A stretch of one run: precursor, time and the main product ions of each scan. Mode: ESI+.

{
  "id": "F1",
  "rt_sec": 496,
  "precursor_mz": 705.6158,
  "mz": [59.063,184.067,290.247,339.305,353.265,354.281,381.298,382.296,406.301,408.319,409.348,434.337,600.508,604.599,628.539,628.599,629.615,670.576,688.563,688.598,703.356,705.608],
  "h": [13,1,1,1,1,1,1,1,1,1,1,1,1,1,2,1,1,1,2,1,1,100]
}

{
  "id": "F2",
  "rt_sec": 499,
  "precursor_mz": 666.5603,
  "mz": [313.274,314.279,339.291,340.293,341.304,342.306,343.314,363.289,364.293,365.299,366.309,367.286,381.299,392.328,393.332,395.316,575.503,631.558,648.628,649.566],
  "h": [4,4,5,8,17,24,13,5,11,10,5,11,5,5,5,13,5,100,6,34]
}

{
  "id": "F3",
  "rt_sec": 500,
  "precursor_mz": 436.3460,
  "mz": [71.090,149.023,167.034,261.054,279.167,377.125,391.286,395.102,401.160,401.222,418.287,436.344],
  "h": [4,47,6,6,9,21,57,2,2,2,2,100]
}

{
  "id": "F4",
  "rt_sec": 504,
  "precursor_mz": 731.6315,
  "mz": [59.063,184.073,316.275,330.236,341.307,379.283,381.298,382.311,390.371,443.308,590.516,612.621,626.537,630.617,630.653,645.563,646.563,671.519,671.572,671.613,696.628,713.617,714.584,731.625],
  "h": [10,6,1,1,3,1,1,2,1,1,1,4,2,23,4,2,1,2,2,4,1,3,3,100]
}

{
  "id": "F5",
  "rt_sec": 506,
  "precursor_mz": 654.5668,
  "mz": [239.237,265.254,353.269,355.284,381.300,383.317,409.335,549.488,577.519,619.556,636.628,637.548,654.572],
  "h": [2,2,5,39,39,17,5,14,23,3,9,2,100]
}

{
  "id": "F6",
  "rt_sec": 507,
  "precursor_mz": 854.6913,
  "mz": [184.073,712.634,713.638,854.692],
  "h": [10,2,28,100]
}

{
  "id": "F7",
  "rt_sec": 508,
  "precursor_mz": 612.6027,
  "mz": [264.268,313.274,339.288,577.517,612.606],
  "h": [59,20,17,41,100]
}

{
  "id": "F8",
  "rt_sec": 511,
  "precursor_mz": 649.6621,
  "mz": [264.269,265.272,282.279,283.284,339.289,367.320,601.612,613.612,631.620],
  "h": [30,25,6,4,4,5,5,17,100]
}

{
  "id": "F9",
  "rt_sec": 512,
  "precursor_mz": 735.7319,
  "mz": [59.062,88.113,184.074,264.267,282.275,341.305,349.253,612.628,630.618,648.625,648.650,675.506,675.532,721.551,735.731],
  "h": [1,19,5,2,1,1,1,2,18,3,1,1,2,1,100]
}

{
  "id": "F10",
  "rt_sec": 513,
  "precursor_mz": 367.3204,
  "mz": [88.113,89.115,293.284,322.309,367.322],
  "h": [35,12,2,3,100]
}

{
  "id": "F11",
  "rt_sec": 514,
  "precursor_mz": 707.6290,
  "mz": [59.063,60.067,184.069,262.255,265.251,291.266,292.269,317.118,381.299,382.304,407.316,408.321,409.335,410.332,429.243,436.352,601.516,602.524,606.627,630.555,630.633,631.617,631.639,644.637,648.636,649.625,672.574,690.578,705.332,705.385,705.441],
  "h": [96,4,4,6,6,8,6,6,81,96,42,65,23,27,12,9,9,43,6,100,11,9,9,10,6,6,13,40,6,6,7]
}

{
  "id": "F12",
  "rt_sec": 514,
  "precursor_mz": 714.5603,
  "mz": [369.362,415.282,417.286,417.303,441.296,441.317,443.315,575.502,697.530,697.596,714.561],
  "h": [1,14,1,2,1,2,20,20,1,1,100]
}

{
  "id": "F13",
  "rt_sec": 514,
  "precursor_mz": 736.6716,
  "mz": [59.063,74.098,88.078,88.113,89.116,178.998,184.073,262.251,322.219,431.282,437.342,630.612,631.620,645.643,647.639,648.608,648.642,649.604,649.645,654.611,670.578,676.489,676.517,676.547,683.573,685.537,692.607,701.576,701.620,718.613,719.493,719.539,719.578],
  "h": [9,14,6,100,10,11,7,13,6,21,4,40,65,10,11,8,14,6,20,27,9,8,6,15,10,5,16,69,6,4,6,6,15]
}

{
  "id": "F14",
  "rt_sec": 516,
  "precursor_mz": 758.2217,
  "mz": [147.065,184.072,207.033,221.083,266.998,281.051,295.096,341.018,355.072,415.036,429.086,503.104,519.147,755.809,758.220],
  "h": [2,2,1,3,1,14,1,7,5,4,8,11,1,1,100]
}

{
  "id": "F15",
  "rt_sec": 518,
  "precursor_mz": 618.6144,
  "mz": [250.252,252.268,264.268,278.284,282.279,296.295,588.609,600.607,618.619],
  "h": [2,3,28,7,4,1,2,10,100]
}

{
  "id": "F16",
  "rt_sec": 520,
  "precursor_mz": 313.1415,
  "mz": [91.055,121.029,149.022,205.088,239.073,313.144],
  "h": [61,5,100,22,5,28]
}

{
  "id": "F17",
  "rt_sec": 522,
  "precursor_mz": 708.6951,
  "mz": [59.063,88.114,149.139,184.068,381.305,383.323,407.322,408.314,409.325,410.331,411.329,436.344,437.370,438.372,439.194,495.268,551.309,551.326,551.346,577.500,603.540,605.542,607.392,607.628,632.609,632.627,645.655,650.659,663.456,663.512,673.584,673.638,691.499,691.577,708.691],
  "h": [6,1,1,1,1,1,2,1,1,2,1,1,1,1,1,2,1,3,1,1,3,1,3,1,1,1,4,2,8,1,2,1,1,1,100]
}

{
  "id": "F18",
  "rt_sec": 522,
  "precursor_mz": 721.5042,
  "mz": [59.063,86.073,340.294,341.298,421.356,422.367,424.373,580.542,620.614,630.621,644.592,644.630,645.622,645.642,661.509,662.632,676.653,686.602,703.587,704.616,721.508],
  "h": [7,1,1,2,1,3,1,1,1,1,1,1,1,1,1,1,1,6,1,5,100]
}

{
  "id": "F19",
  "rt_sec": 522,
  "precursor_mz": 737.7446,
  "mz": [88.113,102.129,180.003,264.275,432.269,432.284,433.338,579.548,618.633,619.637,632.643,636.628,650.647,655.530,677.550,684.549,702.567,702.595,720.560,737.750],
  "h": [10,11,2,2,2,2,2,2,10,3,2,7,11,2,4,2,6,6,2,100]
}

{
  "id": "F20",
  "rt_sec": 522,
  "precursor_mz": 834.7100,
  "mz": [517.433,519.442,521.459,535.439,537.452,545.459,547.470,549.487,561.454,563.470,564.455,571.469,573.482,575.504,589.480,591.506,601.520,603.531,649.521,781.674,799.683,817.694,834.715],
  "h": [4,3,7,16,2,8,18,12,4,9,2,2,4,14,5,2,1,6,3,2,32,4,100]
}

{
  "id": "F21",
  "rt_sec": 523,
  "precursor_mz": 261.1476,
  "mz": [98.975,99.980,140.001,140.998,158.991,158.996,159.031,159.995,160.030,160.039,201.003,220.093],
  "h": [100,49,57,10,24,5,11,27,16,19,18,19]
}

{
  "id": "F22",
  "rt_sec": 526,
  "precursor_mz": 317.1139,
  "mz": [88.114,102.095,128.953,173.099,216.078,256.964,259.167,282.284,317.117],
  "h": [4,1,8,1,2,17,9,4,100]
}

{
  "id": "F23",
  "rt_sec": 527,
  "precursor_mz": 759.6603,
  "mz": [59.063,71.066,97.071,184.074,185.074,185.089,281.046,341.014,342.020,353.262,382.311,429.083,430.089,503.100,574.506,605.544,618.621,658.623,658.634],
  "h": [37,9,8,100,6,4,17,9,6,15,12,7,20,14,8,8,31,20,12]
}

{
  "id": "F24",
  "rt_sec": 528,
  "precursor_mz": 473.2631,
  "mz": [59.062,88.113,301.156,369.225,413.254,413.273,456.242,473.267],
  "h": [13,7,7,2,6,9,4,100]
}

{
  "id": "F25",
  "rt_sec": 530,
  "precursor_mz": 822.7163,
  "mz": [264.266,292.297,339.295,507.448,521.457,522.422,523.408,523.433,531.439,533.457,535.479,537.482,547.472,549.484,550.494,551.473,559.472,561.494,563.459,563.498,575.503,577.488,577.521,591.499,603.534,605.533,642.667,674.581,681.582,762.615,763.645,769.665,787.682,805.677,805.704,822.718],
  "h": [2,1,1,1,3,1,2,4,1,2,6,2,5,16,2,3,1,3,1,3,8,3,2,1,1,1,2,1,1,1,1,1,13,1,1,100]
}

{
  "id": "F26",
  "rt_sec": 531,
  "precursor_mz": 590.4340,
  "mz": [133.088,149.019,149.097,177.098,177.112,209.113,247.201,291.233,291.263,317.249,335.241,447.257,485.350,573.305,573.377,573.404,573.434,573.570,590.429],
  "h": [2,1,1,1,2,2,5,3,1,1,2,11,1,1,6,16,2,2,100]
}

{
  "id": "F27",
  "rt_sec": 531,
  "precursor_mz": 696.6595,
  "mz": [59.063,339.289,340.293,341.297,368.324,369.331,395.352,396.355,397.355,423.377,425.376,581.536,633.633,633.657,651.649,661.600,679.614],
  "h": [4,10,16,9,5,6,7,20,18,5,4,7,11,6,6,100,16]
}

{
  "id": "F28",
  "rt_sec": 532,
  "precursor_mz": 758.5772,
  "mz": [125.000,184.074,281.050,381.298,385.352,409.316,429.092,435.362,437.378,459.337,461.361,463.383,487.352,489.418,503.099,503.119,506.465,617.617,653.556,673.573,673.628,673.679,676.582,676.623,681.575,696.555,698.620,698.657,700.594,700.629,700.659,741.569,741.592,741.625,741.656,758.569],
  "h": [1,11,3,5,3,1,1,1,2,1,3,2,2,1,1,4,1,1,1,9,12,1,2,1,3,2,2,4,3,2,1,2,2,2,1,100]
}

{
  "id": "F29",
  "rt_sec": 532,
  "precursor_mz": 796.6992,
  "mz": [285.138,313.265,369.352,507.430,509.460,523.411,523.442,523.501,524.467,533.467,535.460,537.439,537.489,549.491,551.474,563.491,563.510,565.491,577.511,577.533,579.513,655.547,655.581,714.551,714.584,714.637,736.571,736.616,737.509,745.476,747.462,747.501,763.534,779.557,779.657,779.711],
  "h": [23,28,66,15,47,17,78,15,21,18,15,44,42,100,83,20,45,51,79,17,16,50,21,26,39,14,14,21,25,27,32,22,28,33,37,18]
}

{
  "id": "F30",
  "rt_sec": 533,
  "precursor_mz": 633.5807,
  "mz": [252.268,253.270,264.268,265.272,282.279,283.283,603.627,615.625],
  "h": [10,7,100,76,18,11,11,45]
}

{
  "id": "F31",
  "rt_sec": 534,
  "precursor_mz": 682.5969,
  "mz": [327.292,355.285,381.299,383.318,385.346,395.351,409.331,411.346,439.386,496.262,497.260,552.330,553.333,577.517,605.537,605.559,608.396,609.394,634.654,647.535,647.603,664.637,664.671,665.463,665.619,673.622,682.604],
  "h": [3,1,7,18,2,3,16,6,1,2,2,2,4,20,1,3,1,5,1,1,7,2,4,23,1,3,100]
}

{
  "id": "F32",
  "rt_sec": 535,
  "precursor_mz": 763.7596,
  "mz": [59.063,88.113,101.110,184.072,185.075,264.269,447.329,578.525,640.646,655.541,658.645,676.639,676.671,685.560,703.564,728.716,745.576,746.705,763.766],
  "h": [4,19,1,6,2,2,10,8,3,3,17,3,6,4,2,2,2,1,100]
}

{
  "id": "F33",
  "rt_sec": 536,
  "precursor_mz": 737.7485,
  "mz": [88.113,264.268,614.619,632.629,650.642,702.582,720.522,737.748],
  "h": [24,3,1,21,7,2,2,100]
}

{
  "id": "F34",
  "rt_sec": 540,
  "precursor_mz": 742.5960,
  "mz": [339.293,417.303,443.315,469.329,601.519,603.529,627.527,707.535,725.581,742.589],
  "h": [1,2,21,1,8,14,1,2,1,100]
}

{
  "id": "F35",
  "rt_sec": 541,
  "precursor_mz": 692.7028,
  "mz": [59.063,279.286,301.140,302.148,369.340,413.267,414.269,577.490,577.521,577.549,634.645,657.589,674.668,675.598,692.697],
  "h": [7,2,12,10,4,28,42,2,12,2,2,6,19,2,100]
}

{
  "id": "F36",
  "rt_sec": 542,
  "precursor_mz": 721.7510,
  "mz": [339.289,340.292,397.274,421.367,422.371,450.399,686.616,704.623],
  "h": [6,5,9,5,8,6,100,17]
}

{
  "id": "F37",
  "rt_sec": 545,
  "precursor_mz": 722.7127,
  "mz": [59.063,245.191,423.351,451.380,522.523,603.534,687.622,705.624],
  "h": [5,6,100,7,4,49,22,9]
}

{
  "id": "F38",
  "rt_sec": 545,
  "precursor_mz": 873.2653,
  "mz": [59.064,184.074,339.291,550.499,564.468,573.480,573.506,574.445,574.476,575.482,575.505,575.520,601.494,601.514,601.535,602.540,603.521,605.561,614.519,617.502,687.637,688.634,786.601,786.646,813.533,837.714,838.739,855.720,855.755,856.686,856.716,873.265],
  "h": [5,9,3,1,1,6,2,3,2,2,1,3,1,2,1,2,4,1,1,1,1,2,3,1,1,1,1,2,3,1,1,100]
}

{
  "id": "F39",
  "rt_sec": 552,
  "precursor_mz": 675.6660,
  "mz": [360.352,640.627,675.664],
  "h": [25,100,10]
}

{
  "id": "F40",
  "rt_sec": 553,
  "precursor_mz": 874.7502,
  "mz": [184.072,259.206,339.289,547.476,549.458,551.465,561.482,563.494,573.490,574.497,575.473,576.507,577.483,577.535,587.496,589.504,591.528,601.515,602.526,603.523,605.515,615.502,619.535,689.642,839.711,856.720,856.757,857.732,874.747],
  "h": [1,1,1,2,2,3,2,4,3,1,20,1,6,2,2,10,4,6,1,10,3,1,1,2,13,1,1,10,100]
}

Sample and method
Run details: method: positive mode QTOF lipidomics; run type: pooled QC
Dataset: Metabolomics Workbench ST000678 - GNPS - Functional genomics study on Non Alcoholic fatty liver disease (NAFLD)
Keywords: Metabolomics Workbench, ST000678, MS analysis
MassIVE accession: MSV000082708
